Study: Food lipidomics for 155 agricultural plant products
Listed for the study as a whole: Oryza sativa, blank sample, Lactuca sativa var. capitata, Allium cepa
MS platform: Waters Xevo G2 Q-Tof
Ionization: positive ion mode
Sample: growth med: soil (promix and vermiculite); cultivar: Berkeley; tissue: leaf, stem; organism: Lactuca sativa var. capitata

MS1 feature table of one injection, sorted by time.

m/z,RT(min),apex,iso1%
808.582,8.71,3.6e2,-
756.540,8.71,3.4e2,71
537.441,8.71,8.4e2,-
691.501,8.71,6.0e2,-
693.714,8.72,1.2e3,55
893.537,8.72,8.0e2,-
147.929,8.72,6.1e2,-
894.554,8.72,5.9e2,-
679.611,8.72,5.3e2,-
682.649,8.72,4.0e2,-
697.487,8.72,3.4e2,-
594.633,8.73,3.1e2,-
654.621,8.74,1.1e3,-
950.837,8.74,7.7e2,60
714.522,8.74,5.2e2,-
338.335,8.74,4.5e2,-
874.771,8.75,5.3e2,-
863.799,8.75,4.9e2,-
1274.215,8.75,4.8e2,-
279.160,8.75,4.5e2,-
1249.250,8.75,3.8e2,-
1293.204,8.75,3.7e2,-
1296.163,8.75,3.0e2,-
965.829,8.76,1.1e3,-
1275.180,8.76,7.3e2,-
655.647,8.76,4.0e2,-
392.272,8.76,3.6e2,-
203.178,8.76,3.3e2,-
583.632,8.76,3.2e2,-
824.776,8.76,1.5e3,72
1292.228,8.76,9.7e2,-
688.504,8.76,5.8e2,-
866.801,8.76,5.6e2,-
259.243,8.76,5.2e2,-
1021.889,8.76,4.1e2,-
1248.224,8.76,3.4e2,-
229.194,8.76,3.2e2,-
824.765,8.77,1.5e3,72
1247.243,8.77,1.3e3,-
996.857,8.77,6.7e2,-
384.376,8.77,6.3e2,-
1248.269,8.77,5.0e2,-
655.612,8.77,4.8e2,-
1274.192,8.78,9.5e2,-
784.553,8.78,5.4e2,-
715.515,8.78,4.5e2,-
575.504,8.78,3.7e2,-
712.488,8.79,9.2e2,-
477.447,8.79,7.7e2,-
413.269,8.79,5.6e2,-
495.485,8.79,5.1e2,-
755.668,8.80,3.4e2,-
792.753,8.80,8.1e2,-
1065.925,8.80,6.3e2,-
692.620,8.80,5.2e2,-
695.646,8.80,5.1e2,-
1278.354,8.80,4.7e2,-
1275.173,8.81,7.6e2,-
537.453,8.81,6.3e2,-
1050.935,8.81,5.5e2,-
125.107,8.81,4.0e2,-
895.806,8.81,3.2e2,-
169.133,8.81,7.1e2,-
1113.753,8.81,5.6e2,-
655.625,8.81,3.3e2,-
758.583,8.81,6.6e2,-
655.631,8.81,5.4e2,-
965.791,8.81,5.2e2,-
1004.877,8.81,3.6e2,-
891.817,8.81,3.2e2,-
840.780,8.81,3.1e2,-
147.929,8.82,9.4e2,-
749.631,8.82,8.7e2,-
1275.221,8.82,5.7e2,-
953.846,8.82,5.4e2,-
894.540,8.82,4.8e2,-
695.461,8.82,4.4e2,-
322.269,8.82,3.6e2,-
749.614,8.82,1.1e3,62
954.852,8.82,6.9e2,-
895.839,8.82,3.8e2,-
780.559,8.82,3.5e2,-
1064.933,8.83,1.2e3,42
953.831,8.83,9.1e2,-
395.367,8.83,8.3e2,-
841.585,8.83,4.1e2,-
830.721,8.83,3.3e2,-
720.675,8.83,3.2e2,-
188.957,8.83,6.3e2,-
996.851,8.83,5.3e2,-
1005.864,8.84,8.5e2,-
895.785,8.84,5.4e2,-
713.492,8.84,3.9e2,-
697.485,8.84,3.1e2,-
190.955,8.84,8.2e2,-
965.828,8.84,7.2e2,-
384.367,8.84,5.8e2,-
1025.892,8.84,5.5e2,-
680.628,8.84,4.1e2,-
717.447,8.84,3.8e2,-
851.780,8.85,1.1e3,-
691.498,8.85,5.9e2,-
893.528,8.85,5.8e2,-
1048.921,8.85,5.0e2,-
893.835,8.85,4.8e2,-
396.372,8.85,4.4e2,-
693.627,8.85,3.8e2,-
782.563,8.85,3.5e2,-
1020.875,8.85,3.0e2,-
1112.767,8.85,3.0e2,-
749.621,8.85,1.2e3,-
1063.922,8.85,1.0e3,-
690.525,8.85,5.9e2,-
894.831,8.85,5.6e2,-
1007.857,8.85,3.4e2,-
537.451,8.85,6.6e2,-
791.721,8.85,6.6e2,-
279.157,8.85,3.6e2,-
756.565,8.85,3.2e2,-
690.497,8.86,6.7e2,-
1065.928,8.86,6.3e2,-
679.606,8.86,5.6e2,-
149.923,8.86,4.7e2,-
687.603,8.86,4.7e2,-
715.504,8.86,3.8e2,-
857.745,8.86,3.8e2,-
1006.872,8.86,3.5e2,-
575.505,8.86,3.4e2,-
1049.889,8.86,3.2e2,-
426.302,8.86,3.0e2,-
545.506,8.86,1.3e3,-
129.101,8.86,4.4e2,-
872.633,8.86,4.2e2,-
716.520,8.86,3.8e2,-
705.644,8.87,1.4e3,-
188.959,8.87,8.0e2,-
383.372,8.87,5.9e2,-
687.611,8.87,5.5e2,66
784.543,8.87,5.6e2,39
167.032,8.87,4.2e2,-
1050.913,8.87,3.5e2,-
545.515,8.88,1.4e3,43
147.932,8.88,8.2e2,-
706.630,8.88,7.5e2,-
149.025,8.88,5.4e2,-
1027.859,8.88,4.0e2,-
838.775,8.88,3.1e2,-
758.573,8.88,7.1e2,-
750.633,8.88,5.8e2,-
854.781,8.88,4.7e2,-
839.790,8.88,4.3e2,-
679.631,8.88,4.2e2,-
712.494,8.89,1.2e3,-
706.642,8.89,8.9e2,-
780.545,8.89,4.5e2,-
723.489,8.89,3.0e2,-
170.127,8.89,8.6e2,-
396.366,8.89,5.2e2,-
918.824,8.89,4.9e2,-
149.028,8.89,4.0e2,-
746.679,8.89,3.1e2,-
1063.903,8.89,5.7e2,-
139.123,8.89,3.3e2,-
836.735,8.90,3.2e2,-
718.646,8.90,3.1e2,-
687.597,8.90,3.0e2,-
617.616,8.90,6.4e2,-
917.821,8.90,5.6e2,-
894.553,8.90,4.6e2,-
618.635,8.90,3.7e2,-
710.481,8.90,3.2e2,-
675.588,8.91,1.0e3,-
149.931,8.91,9.3e2,-
147.931,8.91,8.3e2,-
706.658,8.91,8.1e2,-
713.484,8.91,5.0e2,-
128.106,8.91,3.2e2,-
814.749,8.91,3.0e2,-
675.614,8.92,1.1e3,-
690.512,8.92,6.7e2,-
695.457,8.92,5.2e2,-
692.513,8.92,4.9e2,-
781.509,8.92,3.9e2,-
536.428,8.92,1.2e3,-
889.554,8.92,5.4e2,-
814.763,8.92,4.4e2,-
617.626,8.93,8.3e2,-
838.794,8.93,6.3e2,-
690.491,8.93,6.2e2,-
873.574,8.93,4.5e2,-
183.148,8.93,3.9e2,-
735.686,8.93,3.4e2,-
167.038,8.93,3.1e2,-
690.618,8.93,7.1e2,-
952.812,8.93,5.0e2,-
808.547,8.93,4.6e2,-
695.467,8.93,4.5e2,-
917.832,8.93,3.2e2,-
188.955,8.93,6.3e2,-
392.284,8.93,5.6e2,-
